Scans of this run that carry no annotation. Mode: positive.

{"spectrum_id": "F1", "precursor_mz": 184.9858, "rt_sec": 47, "peaks": [[117.9809, 100], [161.9693, 81], [143.9609, 77], [116.9720, 46], [140.9928, 46], [163.9380, 43], [98.9606, 41], [143.9954, 40], [99.9696, 37], [162.0079, 37], [127.9764, 34], [179.9759, 32], [114.9581, 32], [144.9592, 29], [119.9763, 28], [139.9853, 25], [143.9389, 25], [145.9554, 24], [180.0110, 24], [84.9607, 23], [84.9469, 22], [113.9664, 22]]}

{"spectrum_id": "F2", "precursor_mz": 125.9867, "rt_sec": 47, "peaks": [[84.9584, 100], [125.9872, 49], [113.0175, 31], [102.9705, 25], [116.9702, 22], [83.0464, 20]]}

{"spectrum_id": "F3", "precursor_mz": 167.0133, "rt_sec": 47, "peaks": [[125.9847, 100], [84.9604, 94], [149.9647, 61], [139.9853, 49], [148.9746, 44], [143.9967, 43], [105.0428, 33], [156.0032, 32], [162.0104, 30], [97.9531, 28], [126.9867, 28], [125.0815, 26], [147.9693, 25], [155.9858, 25], [144.9640, 24], [164.9919, 24], [98.9553, 24], [108.9418, 21], [154.9719, 20], [105.9801, 20], [158.0112, 17], [126.9473, 17]]}

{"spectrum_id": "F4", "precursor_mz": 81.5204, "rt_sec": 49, "peaks": [[79.0204, 100], [79.4161, 20]]}

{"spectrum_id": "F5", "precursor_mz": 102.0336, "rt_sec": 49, "peaks": [[79.0173, 100], [88.0245, 67], [97.0306, 11], [98.9750, 11], [79.8774, 9], [91.0257, 8], [84.9600, 8], [92.0491, 5], [96.9716, 4]]}

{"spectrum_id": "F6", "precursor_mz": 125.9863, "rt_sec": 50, "peaks": [[84.9587, 100], [125.9851, 93], [124.0474, 74], [115.0172, 71], [102.9785, 55], [89.9401, 54], [99.0046, 53], [97.0186, 29]]}

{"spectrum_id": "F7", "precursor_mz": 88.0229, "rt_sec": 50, "peaks": [[88.0215, 100], [84.9706, 26]]}

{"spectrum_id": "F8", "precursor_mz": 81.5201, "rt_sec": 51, "peaks": [[79.0174, 100]]}

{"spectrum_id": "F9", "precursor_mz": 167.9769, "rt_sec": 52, "peaks": [[167.9751, 100], [84.9585, 70], [144.9643, 34], [151.0418, 31], [139.9837, 31], [143.9975, 30], [125.9865, 30], [141.0929, 23], [110.0119, 22], [126.0237, 21], [141.9799, 20], [145.0045, 20], [149.9649, 20], [121.9635, 18], [128.9645, 18], [132.9001, 16], [146.0286, 16], [98.9571, 15], [126.9568, 15], [116.9679, 15], [126.1465, 10], [104.9469, 8]]}

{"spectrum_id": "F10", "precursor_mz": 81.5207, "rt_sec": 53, "peaks": [[79.0179, 100]]}

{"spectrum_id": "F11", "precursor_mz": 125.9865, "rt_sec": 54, "peaks": [[84.9597, 100], [108.9873, 37]]}

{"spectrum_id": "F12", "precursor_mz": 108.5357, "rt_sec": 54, "peaks": [[97.0300, 100], [95.9503, 91]]}

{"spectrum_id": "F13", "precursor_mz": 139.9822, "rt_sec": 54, "peaks": [[139.9807, 100], [84.9577, 39], [82.0302, 30], [116.9655, 27], [126.9696, 22], [129.0480, 17], [99.0046, 14], [99.1312, 9], [130.9181, 7]]}

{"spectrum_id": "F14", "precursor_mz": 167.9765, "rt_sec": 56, "peaks": [[149.9658, 100], [84.9604, 76], [125.9884, 66], [167.9766, 64], [105.0303, 47], [166.0608, 40], [143.9958, 35], [149.9855, 35], [125.0635, 32], [126.9536, 32], [105.9799, 26], [150.9680, 25], [151.1004, 23], [128.0155, 23], [122.9734, 22], [136.9414, 22], [98.9570, 21], [151.0319, 21], [109.1097, 11], [109.1263, 9], [155.1399, 5]]}

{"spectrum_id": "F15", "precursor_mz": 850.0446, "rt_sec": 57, "peaks": [[807.9998, 100], [850.0359, 67], [228.9175, 41], [395.9248, 34], [562.2952, 30], [564.9810, 29], [675.9772, 28], [526.9171, 26], [244.9264, 25], [248.9191, 25], [295.9326, 25], [304.9162, 25], [559.5500, 25], [793.0256, 24], [303.1828, 24], [583.9701, 22], [812.8390, 22], [193.9606, 22], [299.9340, 22], [563.9702, 22], [810.0129, 22], [246.9218, 20]]}

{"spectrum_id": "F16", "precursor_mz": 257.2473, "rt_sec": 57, "peaks": [[239.1496, 100], [133.0812, 73], [223.0269, 61], [235.0586, 53], [150.9733, 52], [163.0751, 52], [105.0378, 50], [137.0810, 50], [197.1132, 45], [214.9830, 44], [216.0396, 44], [193.0009, 40], [233.9503, 38], [234.9671, 37], [218.1635, 33], [143.9935, 29], [248.9160, 27], [194.1295, 24], [228.1030, 23], [147.0297, 22], [197.9907, 21], [175.9763, 9]]}

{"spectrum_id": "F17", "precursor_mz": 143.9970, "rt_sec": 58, "peaks": [[84.9577, 100], [143.9984, 82], [125.9857, 71], [110.0359, 50], [126.9382, 43], [133.0354, 39], [125.0169, 34], [102.9705, 32], [122.0229, 32], [125.8631, 31], [99.0442, 29], [115.9702, 29], [127.0772, 24], [114.9703, 23]]}

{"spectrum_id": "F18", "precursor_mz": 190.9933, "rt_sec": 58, "peaks": [[167.9769, 100], [87.0468, 48], [148.9672, 26], [149.0012, 24], [151.0638, 24], [130.0872, 22], [166.9922, 21], [190.9900, 20], [80.9434, 19], [93.0762, 18], [139.9899, 18], [155.1004, 18], [163.0210, 17], [98.9532, 17], [169.0462, 17], [173.0688, 16], [154.0351, 16], [136.9648, 16], [143.9998, 15], [104.9897, 15], [144.9638, 15], [149.9637, 15]]}

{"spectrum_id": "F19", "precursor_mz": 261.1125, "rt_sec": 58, "peaks": [[180.9510, 100], [180.0215, 92], [203.0339, 92], [219.0013, 84], [143.9963, 70], [197.0129, 69], [221.0392, 69], [204.0228, 67], [175.0098, 66], [237.9696, 59], [199.0694, 56], [179.0039, 52], [240.9662, 50], [235.9680, 37]]}

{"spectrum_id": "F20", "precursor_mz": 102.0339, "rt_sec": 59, "peaks": [[88.0226, 100], [79.0184, 73], [97.0284, 37], [80.0174, 19], [89.0185, 14], [88.0905, 5]]}

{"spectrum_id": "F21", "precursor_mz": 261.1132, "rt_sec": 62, "peaks": [[203.0330, 100], [233.0665, 61], [184.9795, 56], [91.0484, 55], [206.9641, 55], [218.9749, 53], [119.0478, 50], [225.1461, 42], [217.0638, 39], [227.1613, 39], [204.9270, 38], [221.0481, 38], [208.1385, 36], [202.0455, 32], [215.0095, 31], [112.9350, 30], [99.0185, 27], [180.0162, 25], [149.0959, 24], [258.7799, 21], [204.2388, 19], [173.1735, 14]]}

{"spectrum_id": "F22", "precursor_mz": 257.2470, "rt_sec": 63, "peaks": [[239.1485, 100], [164.1042, 56], [83.0880, 53], [216.0515, 48], [216.2035, 47], [209.0516, 45], [209.1925, 42], [240.9971, 42], [223.1013, 42], [160.9890, 40], [240.1460, 40], [89.0579, 39], [188.9868, 38], [198.0440, 38], [199.9456, 37], [164.0788, 36], [222.7451, 35], [189.0415, 35], [197.0492, 34], [239.9273, 34], [168.9790, 32], [219.2045, 32]]}

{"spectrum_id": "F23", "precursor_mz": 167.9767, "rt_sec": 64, "peaks": [[167.9781, 100], [84.9594, 38], [125.9858, 29], [155.9907, 26], [143.9996, 24], [149.9695, 21], [156.0131, 20], [148.8654, 19], [151.0962, 19], [84.0440, 19], [105.9786, 18], [144.9639, 18], [163.0109, 17], [105.9617, 17], [91.0541, 16], [164.0457, 15], [154.9693, 15], [116.9723, 14], [110.0068, 14], [127.9798, 13], [150.9637, 12], [139.9829, 12]]}

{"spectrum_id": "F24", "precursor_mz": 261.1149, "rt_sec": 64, "peaks": [[203.0320, 100], [227.1584, 86], [143.9943, 83], [116.9959, 73], [250.2040, 71], [220.9890, 68], [141.0670, 67], [221.0422, 63], [113.0576, 57], [241.9580, 56], [139.1490, 54], [239.0351, 54], [244.2893, 52], [259.1159, 48], [97.0676, 43], [219.9705, 42], [218.9456, 39], [214.9250, 37], [167.0668, 35], [236.9831, 33], [162.0047, 30], [96.1277, 25]]}

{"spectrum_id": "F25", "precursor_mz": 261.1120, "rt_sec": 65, "peaks": [[261.1144, 100], [197.9404, 35], [204.0199, 32], [259.2021, 31], [88.0476, 29], [162.0061, 25], [220.0470, 25], [180.0161, 22], [223.0210, 22], [144.9829, 21], [233.0208, 21], [143.9959, 21], [198.8645, 21], [243.1965, 21], [227.1821, 20], [238.9396, 19], [254.9623, 18], [163.0133, 17], [221.0184, 16], [240.8581, 14], [246.2226, 14], [203.0370, 11]]}

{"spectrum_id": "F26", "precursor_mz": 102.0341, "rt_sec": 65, "peaks": [[88.0226, 100], [79.0157, 65], [87.9581, 21], [97.0278, 21], [81.0115, 20], [100.0319, 18], [84.9588, 13], [82.0095, 4]]}

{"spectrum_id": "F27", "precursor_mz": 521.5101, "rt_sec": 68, "peaks": [[498.5011, 100], [330.0492, 55], [435.0376, 55], [507.4930, 52], [498.9928, 51], [490.4845, 50], [507.5355, 50], [508.0044, 50], [207.1099, 49], [160.9813, 45], [507.5003, 44], [507.6101, 44], [481.3206, 43], [513.8826, 42], [516.4955, 42], [433.9932, 41], [439.7986, 40], [279.1519, 39], [485.2368, 39], [432.9997, 38], [498.8729, 37], [511.0112, 36]]}

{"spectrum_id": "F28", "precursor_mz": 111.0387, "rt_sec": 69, "peaks": [[88.0216, 100], [87.0032, 41], [97.0269, 26], [86.0203, 23], [105.0120, 23], [100.0298, 21], [102.0324, 19], [84.9596, 13], [82.9973, 13], [103.9775, 9], [89.0053, 6], [97.0440, 5], [99.9286, 4]]}

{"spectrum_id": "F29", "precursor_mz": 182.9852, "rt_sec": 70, "peaks": [[159.9682, 100], [97.9705, 74], [141.9798, 62], [141.9588, 60], [109.1056, 49], [167.0410, 40], [99.9763, 39], [123.0440, 37], [167.0153, 37], [99.0461, 31], [113.9564, 27], [144.0054, 27], [150.9758, 27], [140.9960, 26], [105.0283, 26], [125.0569, 24], [160.9713, 24], [163.0260, 24], [177.9785, 24], [147.0780, 23], [128.9374, 23], [131.9758, 23]]}

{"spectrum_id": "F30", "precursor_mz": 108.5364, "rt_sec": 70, "peaks": [[87.0059, 100], [89.0072, 54], [106.0316, 54], [97.0296, 25], [96.0360, 19]]}

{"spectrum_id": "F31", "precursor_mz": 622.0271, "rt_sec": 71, "peaks": [[622.0316, 100], [545.4558, 37], [170.9722, 35], [324.8971, 31], [526.5020, 29], [246.9281, 27], [581.4313, 27], [341.2567, 26], [594.4910, 26], [478.0851, 26], [533.7529, 25], [242.9267, 24], [494.0000, 24], [331.9504, 24], [309.9360, 22], [416.8812, 22], [289.9640, 22], [332.9269, 22], [415.9643, 21], [248.9285, 20], [467.1371, 20], [245.9388, 20]]}

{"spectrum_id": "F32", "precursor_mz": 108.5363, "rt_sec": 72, "peaks": [[98.5129, 100], [96.0068, 62], [97.5164, 47], [96.5296, 35], [98.4830, 35], [106.5149, 13], [81.0294, 11]]}

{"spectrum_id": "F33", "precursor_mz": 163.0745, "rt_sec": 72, "peaks": [[105.0337, 100], [163.0731, 99], [143.9935, 90], [150.0124, 72], [125.1370, 67], [80.9435, 65], [81.9447, 61], [140.9821, 61], [144.9911, 59], [149.9783, 59], [97.9943, 57], [139.9831, 54], [146.9333, 53], [132.0992, 51], [134.0141, 50], [158.0784, 42], [145.1290, 36], [120.9775, 32], [98.9848, 29], [121.9723, 17]]}

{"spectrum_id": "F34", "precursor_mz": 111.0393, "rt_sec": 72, "peaks": [[97.0271, 100], [99.0184, 56], [84.9633, 48], [111.0393, 41], [108.0305, 38], [79.0179, 36]]}

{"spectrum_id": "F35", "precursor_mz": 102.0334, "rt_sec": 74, "peaks": [[88.0233, 100], [79.0168, 26], [84.9606, 15], [91.0265, 11], [100.0287, 9], [96.9853, 8], [97.0310, 8], [97.8881, 7], [98.0317, 6], [92.0147, 5], [92.1005, 4]]}

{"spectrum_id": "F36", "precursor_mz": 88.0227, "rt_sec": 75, "peaks": [[79.0179, 100], [80.0142, 40], [76.5142, 39], [88.0196, 28]]}

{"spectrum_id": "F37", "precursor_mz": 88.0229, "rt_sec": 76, "peaks": [[86.0055, 100], [88.0248, 83]]}

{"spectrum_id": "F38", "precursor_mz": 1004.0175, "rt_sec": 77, "peaks": [[943.9839, 100], [617.3203, 37], [912.0694, 37], [83.0209, 35], [746.5679, 35], [424.6912, 34], [626.3185, 34], [421.5096, 33], [179.0624, 32], [736.9728, 29], [789.9943, 27], [475.0817, 26], [515.9714, 23], [944.9922, 23], [521.4186, 22], [530.9823, 22], [847.8940, 22], [661.5200, 20], [881.9874, 20], [957.0308, 20], [780.5952, 20], [948.5372, 19]]}

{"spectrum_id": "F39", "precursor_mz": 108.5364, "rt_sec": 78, "peaks": [[98.0199, 100], [96.0068, 90], [106.0342, 83], [97.0312, 79], [95.0275, 70], [99.9386, 62]]}

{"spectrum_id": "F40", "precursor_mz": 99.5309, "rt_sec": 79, "peaks": [[97.0279, 100], [88.0214, 90], [87.0060, 47], [98.0160, 43], [88.0010, 36], [96.0107, 16]]}

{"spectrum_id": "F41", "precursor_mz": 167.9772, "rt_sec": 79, "peaks": [[144.9614, 100], [84.9603, 79], [143.9960, 64], [111.0372, 63], [165.0862, 60], [149.9563, 57], [126.9674, 54], [110.0047, 52], [146.0310, 50], [111.0561, 50], [162.0097, 50], [139.9861, 49], [99.0402, 42], [117.9656, 37], [125.9845, 37], [102.9704, 34], [108.9354, 34], [131.1093, 32], [165.1680, 31], [126.9831, 24], [146.1608, 17], [105.0325, 16]]}

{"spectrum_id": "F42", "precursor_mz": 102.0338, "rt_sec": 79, "peaks": [[97.0284, 100], [88.0221, 98], [84.9596, 42], [79.0158, 32], [87.9935, 27], [79.0798, 12]]}

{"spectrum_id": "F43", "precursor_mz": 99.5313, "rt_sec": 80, "peaks": [[88.0226, 100], [87.0023, 53], [97.0282, 45], [84.9560, 33]]}

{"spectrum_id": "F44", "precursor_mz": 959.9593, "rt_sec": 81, "peaks": [[959.9604, 100], [957.9894, 79], [105.0366, 63], [740.7941, 63], [743.0307, 63], [359.0237, 58], [635.5678, 56], [395.9845, 55], [705.4254, 54], [308.0176, 53], [540.1664, 53], [366.1142, 52], [227.9231, 49], [940.9912, 47], [613.1043, 46], [677.5141, 46], [922.0162, 46], [235.1472, 44], [879.6631, 42], [566.5280, 40], [513.4278, 38], [769.4925, 37]]}

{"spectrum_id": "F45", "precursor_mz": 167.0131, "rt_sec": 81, "peaks": [[84.9597, 100], [162.0063, 72], [143.9944, 63], [105.0315, 57], [125.9875, 57], [155.0460, 57], [144.9615, 55], [152.9882, 54], [150.0174, 52], [108.0450, 46], [153.0399, 45], [143.9664, 42], [126.9497, 40], [149.9687, 40], [151.0945, 39], [155.9857, 39], [159.0098, 38], [123.9743, 36], [124.0828, 31], [108.9375, 28], [109.0995, 28], [149.0619, 28]]}

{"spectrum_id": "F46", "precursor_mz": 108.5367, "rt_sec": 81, "peaks": [[89.5063, 100], [79.0179, 97], [88.5072, 62], [98.5106, 53]]}

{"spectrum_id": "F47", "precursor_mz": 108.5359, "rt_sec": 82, "peaks": [[97.5146, 100], [89.5088, 40], [96.6664, 18], [96.6879, 7]]}

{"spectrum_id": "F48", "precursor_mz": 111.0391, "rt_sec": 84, "peaks": [[97.0293, 100], [99.0144, 66], [88.0221, 55], [87.0021, 37], [102.0343, 35], [100.0080, 33], [79.0160, 28], [91.0255, 27], [87.8934, 22], [98.0159, 13]]}

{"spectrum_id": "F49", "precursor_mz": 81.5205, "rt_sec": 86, "peaks": [[79.0196, 100]]}

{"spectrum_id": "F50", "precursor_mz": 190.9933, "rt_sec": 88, "peaks": [[130.0880, 100], [167.9758, 95], [149.9542, 63], [123.9809, 49], [143.9988, 47], [168.9818, 47], [84.9559, 41], [150.0124, 40], [139.9814, 39], [125.9858, 39], [166.9803, 35], [105.9780, 34], [162.0097, 34], [103.0875, 33], [126.9696, 33], [115.0790, 31], [169.9736, 31], [113.9387, 29], [155.9732, 29], [144.8705, 29], [171.9866, 28], [121.9642, 27]]}

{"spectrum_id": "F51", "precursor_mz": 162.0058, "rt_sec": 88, "peaks": [[143.9973, 100], [139.9791, 92], [88.0775, 75], [121.0016, 72], [138.9872, 71], [162.0071, 71], [140.0016, 62], [139.0458, 61], [105.0386, 56], [117.0453, 55], [121.9745, 48], [100.9948, 47], [151.0614, 45], [159.0624, 44], [137.9811, 43], [148.0586, 43], [116.9657, 41], [144.9590, 41], [84.9596, 36], [117.9785, 15]]}

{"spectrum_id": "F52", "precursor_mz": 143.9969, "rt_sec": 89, "peaks": [[84.9606, 100], [143.9967, 62], [125.9875, 41], [127.0794, 40], [125.0969, 33], [83.9419, 32], [122.0163, 32], [102.9736, 28], [123.0374, 23], [126.0706, 9], [99.0402, 7]]}

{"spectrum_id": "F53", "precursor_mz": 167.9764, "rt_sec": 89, "peaks": [[125.9876, 100], [126.9965, 49], [167.9775, 43], [84.9605, 33], [98.9551, 33], [110.1027, 32], [139.0575, 32], [146.0286, 30], [149.9689, 28], [150.9709, 28], [151.0931, 27], [148.9696, 25], [126.9472, 25], [125.0769, 24], [149.9594, 24], [80.0783, 23], [127.0413, 23], [143.9649, 22], [105.0385, 21], [120.9731, 21], [139.9838, 21], [108.9396, 20]]}

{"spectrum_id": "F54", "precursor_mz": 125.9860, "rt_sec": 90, "peaks": [[84.9572, 100], [115.0492, 89], [110.0130, 72], [111.9925, 69], [99.0015, 68], [99.0837, 68], [93.0244, 67], [108.0408, 66], [96.0789, 59]]}

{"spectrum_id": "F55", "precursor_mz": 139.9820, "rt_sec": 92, "peaks": [[139.9830, 100], [116.9672, 53], [128.0315, 33], [97.9864, 31], [122.9713, 28], [124.0429, 27], [98.0593, 26], [95.0876, 25], [102.9684, 24], [126.9693, 20], [98.9551, 15], [136.9973, 9], [125.9657, 8], [122.0712, 6]]}

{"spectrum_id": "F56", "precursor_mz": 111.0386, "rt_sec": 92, "peaks": [[97.0252, 100], [99.0125, 89], [106.0332, 82], [96.0107, 79], [100.0220, 69], [98.9888, 63], [88.0215, 61]]}

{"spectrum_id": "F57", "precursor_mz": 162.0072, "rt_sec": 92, "peaks": [[139.9831, 100], [125.9842, 52], [147.0515, 48], [149.9811, 48], [144.0013, 41], [84.9633, 39], [128.9465, 39], [139.1630, 38], [140.0369, 38], [97.9687, 35], [160.0544, 35], [119.0434, 32], [162.0076, 31], [97.9923, 30], [105.0345, 17], [142.1316, 17]]}

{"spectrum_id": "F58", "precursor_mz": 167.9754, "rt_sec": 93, "peaks": [[167.9777, 100], [84.9611, 43], [152.9930, 43], [144.9613, 41], [156.0701, 41], [116.9678, 41], [117.0388, 37], [111.0141, 36], [123.0881, 35], [162.0096, 35], [127.9842, 34], [143.9918, 34], [98.9512, 31], [118.0131, 30], [151.0760, 30], [105.9780, 29], [128.1034, 26], [102.9845, 25], [151.0931, 24], [149.9677, 22], [157.0203, 22], [125.9869, 21]]}

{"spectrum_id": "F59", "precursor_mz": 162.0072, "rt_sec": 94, "peaks": [[139.9811, 100], [148.0561, 53], [103.0531, 52], [162.0035, 45], [105.0345, 38], [143.1050, 38], [95.0837, 37], [120.9753, 32], [114.9532, 29], [143.9996, 28], [121.9701, 27], [142.9600, 27]]}

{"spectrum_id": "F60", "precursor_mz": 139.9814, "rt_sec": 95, "peaks": [[139.9827, 100], [116.9662, 66], [123.0815, 35], [126.9651, 27], [118.0347, 26], [122.0294, 25], [121.9749, 24], [82.0285, 24], [100.0340, 22], [121.9152, 22], [97.9943, 21], [95.9737, 21], [98.9512, 21], [109.0330, 13], [97.9569, 5]]}

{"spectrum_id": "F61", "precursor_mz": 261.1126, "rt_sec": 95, "peaks": [[96.0789, 100], [241.9084, 93], [239.8009, 91], [204.0228, 82], [227.1462, 82], [115.0129, 81], [162.0033, 78], [180.0214, 78], [203.0697, 76], [129.0910, 75], [226.0299, 69], [224.8985, 64], [240.0165, 64], [203.0357, 63], [256.9503, 63], [222.0601, 54], [186.1115, 52], [251.1103, 52], [256.0524, 43], [240.8396, 36], [87.0449, 33], [131.9781, 25]]}

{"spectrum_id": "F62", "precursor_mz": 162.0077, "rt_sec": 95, "peaks": [[139.9796, 100], [125.9902, 55], [105.0353, 53], [79.0196, 50], [84.9563, 47], [134.0694, 43], [125.0969, 41], [160.0694, 40], [162.0062, 40], [115.0577, 40], [102.9926, 38], [143.9941, 34], [138.9848, 33], [130.0437, 32], [129.0413, 18], [126.9629, 12]]}

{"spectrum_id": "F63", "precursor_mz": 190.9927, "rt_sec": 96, "peaks": [[167.9772, 100], [130.0869, 45], [125.9845, 39], [84.9596, 37], [98.9591, 33], [149.9688, 27], [143.9721, 27], [116.9666, 25], [150.0198, 25], [162.0527, 25], [136.9345, 24], [106.9771, 23], [173.9278, 23], [151.9644, 23], [170.1648, 22], [162.1084, 22], [146.9744, 20], [139.9781, 20], [167.0925, 20], [121.9724, 19], [174.0379, 18], [168.9701, 18]]}

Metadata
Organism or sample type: Homo sapiens
Acquired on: maXis (Bruker Daltonics maXis series)
Preparation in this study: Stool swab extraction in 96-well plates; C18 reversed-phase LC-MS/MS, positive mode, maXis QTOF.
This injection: material: human stool
Data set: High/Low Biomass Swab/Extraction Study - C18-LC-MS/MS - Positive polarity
